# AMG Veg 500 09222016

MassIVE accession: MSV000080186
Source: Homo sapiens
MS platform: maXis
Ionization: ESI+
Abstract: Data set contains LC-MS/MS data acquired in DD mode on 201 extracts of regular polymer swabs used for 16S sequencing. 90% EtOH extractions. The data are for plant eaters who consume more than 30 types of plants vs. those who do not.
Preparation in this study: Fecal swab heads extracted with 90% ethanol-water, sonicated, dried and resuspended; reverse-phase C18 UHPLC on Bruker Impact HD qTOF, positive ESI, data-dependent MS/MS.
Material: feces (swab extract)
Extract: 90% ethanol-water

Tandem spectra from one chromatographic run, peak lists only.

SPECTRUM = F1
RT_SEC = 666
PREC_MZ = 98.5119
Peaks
77.9996; 3293
86.0088; 2659
87.0047; 10000
90.9460; 2341
95.0113; 1666
96.0090; 9009
97.0108; 1984

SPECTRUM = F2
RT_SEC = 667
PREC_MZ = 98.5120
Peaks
86.0059; 3215
87.0040; 5752
87.0609; 1500
95.0115; 1536
96.0105; 10000

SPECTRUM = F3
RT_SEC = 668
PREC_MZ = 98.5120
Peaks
86.0045; 1177
87.0037; 10000
90.9485; 647
95.0114; 735
96.0082; 8765

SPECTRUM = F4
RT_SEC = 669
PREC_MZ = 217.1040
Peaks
88.9549; 1196
108.9579; 1395
152.9286; 1196
155.9734; 864
157.9698; 1295
169.9464; 1130
201.8617; 698
203.9175; 764
217.1063; 10000

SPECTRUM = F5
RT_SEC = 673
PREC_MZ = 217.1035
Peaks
113.9643; 2338
128.9531; 920
133.9307; 843
172.9874; 881
174.9687; 843
193.9689; 1226
217.1037; 10000

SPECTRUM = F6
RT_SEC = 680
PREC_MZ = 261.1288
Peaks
144.0652; 997
149.9133; 698
150.1068; 1495
187.0970; 366
211.1109; 1063
220.9318; 864
236.9065; 1196
244.8416; 1063
247.9027; 532
261.1297; 10000

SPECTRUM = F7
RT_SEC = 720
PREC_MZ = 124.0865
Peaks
123.0898; 2632
123.6025; 289
124.0866; 10000
124.1581; 1027

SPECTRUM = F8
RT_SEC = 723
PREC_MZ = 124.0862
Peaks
83.0605; 635
124.0868; 10000

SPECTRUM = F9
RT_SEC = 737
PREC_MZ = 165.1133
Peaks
123.0729; 2843
124.0837; 8237
148.0882; 10000

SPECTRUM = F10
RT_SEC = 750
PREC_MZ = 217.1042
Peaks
136.1011; 1132
161.0846; 906
217.1033; 10000

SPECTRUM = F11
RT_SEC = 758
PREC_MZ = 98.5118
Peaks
85.9173; 530
87.0055; 3564
95.0104; 804
96.0088; 10000

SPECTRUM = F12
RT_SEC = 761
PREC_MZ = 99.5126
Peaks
87.0056; 3708
88.0066; 1583
88.0286; 1459
90.9458; 958
96.0088; 10000
97.0107; 8125

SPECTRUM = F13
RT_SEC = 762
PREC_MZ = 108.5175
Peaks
87.0047; 8535
89.9509; 7803
95.0130; 10000
97.0112; 10000
106.0120; 9512

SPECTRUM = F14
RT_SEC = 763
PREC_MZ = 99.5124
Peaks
77.9987; 626
87.0056; 2485
88.0041; 2563
89.0058; 607
96.0084; 7495
97.0098; 10000
98.0101; 1389

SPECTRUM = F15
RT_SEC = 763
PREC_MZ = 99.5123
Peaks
77.9988; 1771
78.9983; 1328
87.0037; 4392
88.0053; 3838
90.9483; 1181
96.0095; 8301
97.0100; 10000
98.0076; 2583
